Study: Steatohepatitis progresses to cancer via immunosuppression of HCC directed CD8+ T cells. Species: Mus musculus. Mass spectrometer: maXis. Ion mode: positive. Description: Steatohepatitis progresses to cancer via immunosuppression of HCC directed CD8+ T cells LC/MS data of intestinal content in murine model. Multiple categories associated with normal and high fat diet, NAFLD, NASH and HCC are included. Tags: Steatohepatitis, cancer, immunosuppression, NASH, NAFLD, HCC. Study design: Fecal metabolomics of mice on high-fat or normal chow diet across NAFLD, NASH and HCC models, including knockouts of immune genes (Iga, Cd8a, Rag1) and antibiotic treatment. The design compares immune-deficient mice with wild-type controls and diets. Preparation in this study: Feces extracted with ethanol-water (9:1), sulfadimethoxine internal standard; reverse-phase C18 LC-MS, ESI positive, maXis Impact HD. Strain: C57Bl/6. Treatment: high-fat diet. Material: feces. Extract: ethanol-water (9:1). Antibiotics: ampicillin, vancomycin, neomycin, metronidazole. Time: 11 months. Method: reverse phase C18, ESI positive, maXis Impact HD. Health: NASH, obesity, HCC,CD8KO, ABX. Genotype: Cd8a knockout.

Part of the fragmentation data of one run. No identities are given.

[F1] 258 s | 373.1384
(160.042 1000)
(333.091 344)
(114.037 246)
(86.096 229)
(162.039 210)
(164.039 194)
(237.123 164)
(217.096 160)
(357.268 130)
(261.182 127)
(106.064 123)
(371.150 119)
(216.078 112)
(116.075 110)
(192.108 108)
(211.139 108)
(218.028 102)
(202.067 101)

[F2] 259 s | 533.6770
(160.042 1000)
(333.090 303)
(106.064 254)
(511.687 247)
(462.264 186)
(324.137 168)
(126.023 156)
(512.186 130)
(201.067 128)
(531.279 121)
(148.005 118)
(408.281 106)
(114.037 104)
(463.273 104)
(161.134 96)
(204.089 94)
(432.165 91)
(259.073 89)

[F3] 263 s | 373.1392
(160.043 1000)
(333.090 557)
(195.139 380)
(371.256 368)
(106.065 330)
(161.047 241)
(213.156 187)
(161.134 183)
(86.096 181)
(164.038 181)
(373.137 159)
(114.037 153)
(121.103 143)
(131.084 139)
(120.079 133)
(193.157 127)
(353.237 125)
(208.106 119)

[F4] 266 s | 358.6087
(160.044 1000)
(324.139 157)
(114.036 149)
(161.044 147)
(106.065 130)
(333.089 114)
(341.246 106)
(334.095 90)
(151.085 71)
(349.079 62)
(307.116 62)
(174.058 61)
(191.089 57)
(162.040 47)
(169.074 47)
(175.084 46)
(192.079 46)
(116.073 42)

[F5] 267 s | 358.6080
(160.043 1000)
(114.038 263)
(106.066 256)
(191.087 122)
(105.034 119)
(341.246 115)
(333.090 100)
(324.134 91)
(161.046 88)
(174.058 65)
(321.087 60)
(287.085 59)
(356.237 58)
(259.075 58)
(307.128 54)
(115.038 51)
(189.071 50)
(115.026 49)

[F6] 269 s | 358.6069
(160.043 1000)
(106.065 230)
(114.037 177)
(105.032 161)
(161.047 114)
(349.086 97)
(295.110 83)
(324.137 82)
(333.089 80)
(163.087 76)
(175.089 76)
(174.058 75)
(128.053 58)
(321.095 58)
(228.103 55)
(277.215 55)
(342.174 55)
(147.083 52)

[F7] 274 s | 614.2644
(497.276 1000)
(462.266 687)
(183.152 622)
(498.286 604)
(520.266 588)
(612.341 534)
(202.126 484)
(287.139 381)
(469.281 370)
(463.268 360)
(611.342 339)
(230.118 303)
(120.080 280)
(384.193 280)
(319.246 215)
(555.217 215)
(86.094 210)
(499.299 210)

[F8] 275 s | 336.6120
(160.044 1000)
(105.033 224)
(324.137 180)
(174.059 165)
(128.053 150)
(106.063 135)
(114.038 115)
(161.132 113)
(288.116 113)
(116.074 105)
(285.150 92)
(193.123 84)
(278.126 71)
(317.202 65)
(86.095 60)
(91.051 59)
(119.088 59)
(161.100 59)

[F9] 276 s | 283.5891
(116.051 1000)
(173.140 875)
(87.026 821)
(267.105 804)
(257.064 786)
(189.071 768)
(217.063 768)
(205.170 750)
(160.042 696)
(183.092 661)
(210.113 643)
(83.089 607)
(165.092 607)
(274.108 607)
(193.090 589)
(273.187 589)
(110.069 571)
(216.078 571)

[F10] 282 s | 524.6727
(160.044 1000)
(522.178 317)
(304.110 271)
(174.058 191)
(191.085 181)
(217.061 145)
(106.064 144)
(114.038 142)
(333.090 106)
(189.065 99)
(305.112 89)
(171.056 79)
(128.052 76)
(143.061 59)
(522.318 52)
(201.065 51)
(161.046 50)
(116.036 49)

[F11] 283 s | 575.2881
(213.124 1000)
(360.191 182)
(573.323 172)
(573.273 108)
(120.082 80)
(572.355 65)
(216.106 61)
(572.315 54)
(462.269 52)
(460.223 50)
(478.264 44)
(214.132 43)
(116.073 42)
(130.064 41)
(159.119 40)
(171.115 40)
(363.172 39)
(107.083 38)

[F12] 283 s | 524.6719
(160.044 1000)
(522.182 524)
(304.109 250)
(106.065 227)
(174.057 194)
(333.090 169)
(191.083 142)
(143.061 138)
(114.038 136)
(524.675 117)
(522.313 106)
(128.052 101)
(217.061 100)
(161.043 89)
(305.114 87)
(350.119 86)
(201.066 78)
(259.070 76)

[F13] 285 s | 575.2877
(213.124 1000)
(360.194 349)
(120.081 318)
(126.023 103)
(573.320 93)
(573.276 90)
(575.281 90)
(235.166 89)
(160.046 66)
(462.261 63)
(245.186 61)
(361.198 57)
(214.132 52)
(464.285 51)
(572.252 51)
(104.052 50)
(216.107 47)
(245.132 47)

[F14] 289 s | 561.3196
(561.319 1000)
(436.307 180)
(559.307 99)
(304.106 90)
(522.327 89)
(504.316 73)
(136.076 62)
(217.061 59)
(126.020 57)
(144.102 53)
(558.301 49)
(523.319 47)
(462.266 46)
(177.131 44)
(333.090 44)
(239.181 42)
(120.081 40)
(437.317 39)

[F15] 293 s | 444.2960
(444.295 1000)
(442.266 134)
(227.091 126)
(267.163 104)
(85.028 99)
(427.283 77)
(127.116 74)
(442.205 67)
(159.119 64)
(263.163 60)
(126.026 58)
(211.144 54)
(280.935 54)
(160.047 53)
(425.271 53)
(145.122 51)
(133.107 50)
(215.145 49)

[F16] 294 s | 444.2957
(444.296 1000)
(161.096 142)
(138.057 125)
(267.170 123)
(429.303 108)
(133.102 106)
(147.084 100)
(427.275 100)
(86.098 97)
(121.102 97)
(163.109 96)
(119.091 93)
(227.096 92)
(159.119 91)
(204.086 85)
(223.138 85)
(233.154 83)
(430.304 81)

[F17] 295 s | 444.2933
(444.295 1000)
(267.172 174)
(126.061 111)
(145.102 110)
(161.094 109)
(427.287 108)
(138.059 101)
(429.301 101)
(221.154 90)
(442.233 89)
(144.065 88)
(161.132 88)
(409.270 84)
(133.104 78)
(126.024 76)
(227.095 75)
(125.095 74)
(204.087 74)

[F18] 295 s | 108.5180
(87.005 1000)
(96.008 559)
(78.001 225)
(100.025 207)

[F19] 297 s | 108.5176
(96.011 1000)
(87.005 633)
(77.997 220)
(95.014 200)
(105.012 160)

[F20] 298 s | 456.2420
(362.233 1000)
(390.225 364)
(454.229 275)
(160.042 260)
(456.242 242)
(351.184 162)
(438.227 128)
(408.244 121)
(130.050 114)
(189.091 100)
(451.171 99)
(363.229 89)
(162.091 88)
(157.099 84)
(440.246 83)
(262.185 82)
(86.096 79)
(139.072 79)

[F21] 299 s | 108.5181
(98.512 1000)
(87.006 420)
(89.508 124)
(105.073 108)
(96.011 39)

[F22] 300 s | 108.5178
(87.005 1000)
(96.011 976)
(85.990 167)
(77.999 149)

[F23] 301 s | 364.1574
(233.098 1000)
(162.025 647)
(201.129 410)
(130.051 372)
(203.051 356)
(308.101 326)
(160.043 312)
(218.079 302)
(362.240 296)
(120.996 272)
(167.067 264)
(177.037 220)
(345.210 193)
(259.119 190)
(333.090 158)
(163.038 136)
(231.103 130)
(163.080 128)

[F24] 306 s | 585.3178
(585.315 1000)
(148.003 125)
(526.243 110)
(583.312 65)
(160.045 52)
(401.234 46)
(120.081 45)
(116.068 44)
(141.051 44)
(162.112 44)
(253.147 43)
(583.234 43)
(315.193 42)
(239.179 40)
(582.277 37)
(316.221 36)
(564.331 36)
(227.178 33)

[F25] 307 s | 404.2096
(241.181 1000)
(386.185 621)
(122.029 602)
(164.036 597)
(402.284 546)
(130.049 542)
(386.206 537)
(223.167 514)
(162.025 477)
(141.089 472)
(370.215 431)
(402.185 407)
(358.198 343)
(123.080 338)
(161.132 310)
(93.072 287)
(126.022 269)
(120.080 259)

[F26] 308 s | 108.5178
(98.512 1000)
(87.005 282)
(97.516 207)
(96.007 49)

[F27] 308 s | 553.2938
(553.294 1000)
(551.328 227)
(175.111 90)
(502.303 83)
(457.329 76)
(85.029 73)
(117.071 73)
(295.154 73)
(536.313 73)
(159.118 69)
(160.042 64)
(203.173 62)
(357.286 59)
(473.313 59)
(407.219 54)
(510.976 53)
(267.168 52)
(127.040 51)

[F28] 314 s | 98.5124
(96.010 1000)
(87.004 221)
(90.951 101)
(86.006 87)
(77.999 67)

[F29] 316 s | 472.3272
(472.326 1000)
(159.118 220)
(291.201 205)
(95.087 173)
(295.226 160)
(451.145 152)
(454.261 142)
(145.101 138)
(470.230 138)
(470.306 134)
(293.166 129)
(455.325 129)
(415.256 123)
(131.085 121)
(151.115 120)
(123.080 118)
(197.133 112)
(261.185 107)

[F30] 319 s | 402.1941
(239.165 1000)
(130.051 646)
(221.153 447)
(164.038 399)
(222.187 368)
(308.172 360)
(95.090 267)
(121.066 239)
(223.174 223)
(137.062 200)
(161.133 192)
(383.202 186)
(101.026 184)
(384.199 174)
(122.027 162)
(203.144 156)
(185.100 150)
(400.339 142)

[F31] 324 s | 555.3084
(555.309 1000)
(553.297 437)
(85.028 56)
(164.039 31)
(130.048 31)
(189.163 29)
(333.212 23)
(160.044 22)
(520.307 19)
(119.086 18)
(161.134 18)
(144.105 15)
(130.087 14)
(183.064 14)
(131.085 14)
(187.147 14)
(331.188 13)
(552.321 13)

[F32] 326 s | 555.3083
(555.308 1000)
(553.293 183)
(130.050 39)
(85.028 38)
(333.202 29)
(144.101 29)
(189.163 27)
(160.042 22)
(520.305 22)
(119.086 18)
(522.315 16)
(162.022 13)
(552.318 13)
(164.040 12)
(552.344 12)
(133.102 11)
(235.172 11)
(538.311 11)

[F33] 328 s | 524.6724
(160.043 1000)
(524.672 301)
(333.092 284)
(114.037 122)
(106.065 110)
(201.068 99)
(161.048 92)
(259.070 89)
(522.321 63)
(413.308 50)
(411.289 49)
(506.333 46)
(241.063 45)
(173.073 44)
(213.072 44)
(334.095 44)
(504.318 40)
(412.296 39)

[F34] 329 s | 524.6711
(160.043 1000)
(524.673 363)
(333.092 179)
(114.037 168)
(106.065 145)
(413.305 114)
(259.073 104)
(201.066 102)
(213.067 70)
(334.098 68)
(161.046 62)
(411.291 62)
(522.324 57)
(173.071 57)
(191.087 52)
(429.295 50)
(163.087 45)
(162.039 43)

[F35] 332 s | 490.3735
(490.374 1000)
(488.349 134)
(85.026 107)
(173.130 105)
(427.325 88)
(487.337 87)
(201.123 53)
(472.273 50)
(473.290 44)
(471.302 40)
(197.133 40)
(339.256 40)
(470.261 40)
(470.336 39)
(471.349 39)
(121.102 39)
(167.147 36)
(383.289 36)

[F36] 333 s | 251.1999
(251.200 1000)
(168.088 157)
(241.118 149)
(243.171 128)
(97.102 117)
(233.164 110)
(81.951 100)
(129.054 96)
(225.142 96)
(86.096 89)
(163.103 89)
(203.058 89)
(102.057 85)
(194.119 85)
(226.947 82)
(204.138 75)
(193.032 71)
(176.156 64)

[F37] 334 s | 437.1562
(160.043 1000)
(437.158 220)
(106.064 214)
(333.088 202)
(175.091 150)
(161.049 124)
(259.073 113)
(201.065 86)
(213.065 86)
(417.327 85)
(147.090 82)
(416.330 82)
(114.038 80)
(435.232 79)
(130.073 78)
(435.273 73)
(382.186 68)
(417.269 68)

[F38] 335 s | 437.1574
(160.044 1000)
(333.088 386)
(437.154 220)
(114.037 219)
(259.070 140)
(106.065 133)
(173.071 125)
(201.064 104)
(187.087 101)
(435.250 100)
(81.070 99)
(161.045 95)
(213.067 93)
(417.339 91)
(175.088 90)
(109.101 81)
(382.184 80)
(324.142 75)

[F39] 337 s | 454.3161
(454.316 1000)
(81.069 92)
(121.100 87)
(452.208 85)
(95.084 74)
(359.219 69)
(85.030 61)
(147.080 60)
(133.104 57)
(435.302 55)
(93.069 54)
(345.226 54)
(287.122 53)
(149.096 52)
(161.089 52)
(437.219 51)
(125.097 50)
(107.052 49)

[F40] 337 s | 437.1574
(160.043 1000)
(333.091 266)
(175.089 211)
(437.158 183)
(259.061 141)
(114.036 138)
(217.057 112)
(106.068 98)
(435.235 95)
(263.118 84)
(173.072 82)
(201.067 78)
(382.194 72)
(324.139 71)
(435.274 68)
(132.079 66)
(155.063 64)
(143.068 61)

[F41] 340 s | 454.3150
(454.316 1000)
(399.325 113)
(159.118 87)
(417.346 81)
(157.096 78)
(121.102 77)
(160.043 76)
(130.049 66)
(253.209 66)
(85.027 65)
(119.087 64)
(437.288 62)
(255.158 61)
(249.149 60)
(273.189 59)
(287.207 59)
(452.274 57)
(215.140 56)

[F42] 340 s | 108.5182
(87.002 1000)
(86.010 519)
(96.010 391)
(90.013 96)
(90.947 90)
(99.947 70)

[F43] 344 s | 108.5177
(96.011 1000)
(87.005 695)
(77.999 157)
(95.010 107)

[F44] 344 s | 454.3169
(454.317 1000)
(399.322 239)
(163.109 187)
(275.202 186)
(417.331 181)
(452.216 161)
(81.071 147)
(133.101 142)
(157.099 117)
(189.172 108)
(195.143 98)
(411.238 92)
(161.095 84)
(149.096 83)
(290.203 80)
(183.114 78)
(341.243 78)
(145.103 76)

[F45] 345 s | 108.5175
(98.512 1000)
(87.004 250)
(97.515 165)
(82.468 94)
(89.508 73)
(97.952 45)

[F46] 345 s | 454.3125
(454.316 1000)
(452.205 284)
(147.119 212)
(452.247 152)
(151.114 147)
(95.085 145)
(109.101 135)
(173.134 131)
(399.323 121)
(85.029 116)
(189.121 102)
(157.042 88)
(191.143 88)
(238.177 88)
(301.679 86)
(146.108 84)
(417.338 84)
(452.291 84)

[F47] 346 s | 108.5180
(96.007 1000)
(87.004 981)
(86.005 375)
(100.128 115)

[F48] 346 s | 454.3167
(454.318 1000)
(160.044 195)
(417.341 185)
(131.084 148)
(215.180 128)
(119.089 121)
(435.284 121)
(161.135 115)
(163.112 115)
(377.210 113)
(396.202 113)
(417.281 111)
(95.081 107)
(129.031 107)
(141.060 105)
(452.224 105)
(247.208 99)
(255.213 99)

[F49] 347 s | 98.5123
(96.009 1000)
(87.004 403)
(93.037 137)
(90.941 121)
(82.997 56)

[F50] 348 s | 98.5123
(96.011 1000)
(87.004 520)
(88.007 240)
(90.007 227)
(86.007 200)
(95.994 147)

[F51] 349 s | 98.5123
(96.010 1000)
(87.004 352)
(95.995 296)
(88.006 287)

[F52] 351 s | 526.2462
(197.081 1000)
(526.246 455)
(160.043 142)
(198.085 117)
(401.232 103)
(508.240 100)
(126.022 80)
(524.673 76)
(237.112 62)
(506.339 58)
(330.173 56)
(342.178 48)
(413.307 48)
(276.127 47)
(275.129 44)
(333.090 43)
(123.116 42)
(235.097 39)

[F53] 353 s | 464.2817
(464.285 1000)
(462.279 518)
(135.116 509)
(133.104 500)
(160.046 433)
(445.278 371)
(126.024 366)
(169.101 366)
(461.242 357)
(137.100 339)
(215.179 303)
(205.085 268)
(161.134 250)
(444.278 250)
(405.300 232)
(121.098 228)
(166.034 228)
(444.251 223)

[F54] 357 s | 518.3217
(518.322 1000)
(516.379 727)
(501.321 646)
(161.132 502)
(271.212 498)
(173.133 455)
(516.296 431)
(399.333 392)
(500.291 378)
(163.147 373)
(462.269 373)
(498.283 373)
(277.192 344)
(157.102 340)
(499.305 330)
(135.120 321)
(360.218 316)
(515.328 311)

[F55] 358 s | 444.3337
(444.331 1000)
(442.353 152)
(442.218 145)
(427.278 142)
(135.116 137)
(301.241 120)
(426.232 120)
(86.097 117)
(85.029 112)
(145.107 105)
(287.207 103)
(160.044 100)
(187.080 100)
(428.228 100)
(126.022 98)
(269.174 93)
(133.103 91)
(283.233 88)

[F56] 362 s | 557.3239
(557.329 1000)
(335.223 187)
(555.308 168)
(203.119 66)
(554.349 61)
(85.029 61)
(144.102 60)
(126.021 58)
(160.042 58)
(554.128 52)
(239.167 50)
(457.320 50)
(201.170 48)
(164.043 47)
(267.180 42)
(504.326 41)
(333.210 41)
(107.084 39)

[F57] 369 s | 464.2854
(464.285 1000)
(462.286 444)
(126.023 364)
(277.214 273)
(86.097 252)
(107.084 220)
(197.100 217)
(201.159 203)
(84.081 196)
(135.117 185)
(175.122 182)
(199.146 171)
(118.089 168)
(461.250 164)
(406.288 161)
(409.306 161)
(205.160 157)
(264.114 157)

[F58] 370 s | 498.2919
(462.264 1000)
(481.290 696)
(496.308 691)
(279.233 678)
(463.261 491)
(483.307 486)
(126.022 453)
(495.326 406)
(480.286 383)
(495.272 378)
(496.220 378)
(81.073 351)
(217.121 351)
(337.257 341)
(464.289 341)
(123.080 332)
(203.143 327)
(201.129 308)

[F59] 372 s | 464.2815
(464.282 1000)
(462.278 438)
(215.182 396)
(201.163 353)
(161.133 294)
(208.065 265)
(166.033 242)
(147.115 232)
(126.027 225)
(279.224 209)
(159.116 206)
(449.290 199)
(155.083 193)
(133.103 190)
(135.114 186)
(243.208 180)
(462.221 177)
(431.307 173)

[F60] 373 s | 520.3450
(484.316 1000)
(520.350 581)
(160.044 484)
(517.320 465)
(173.132 424)
(518.243 419)
(267.175 373)
(518.404 373)
(75.024 355)
(211.146 346)
(185.131 341)
(499.284 341)
(135.114 309)
(504.335 295)
(187.126 286)
(126.020 277)
(472.281 277)
(502.298 277)
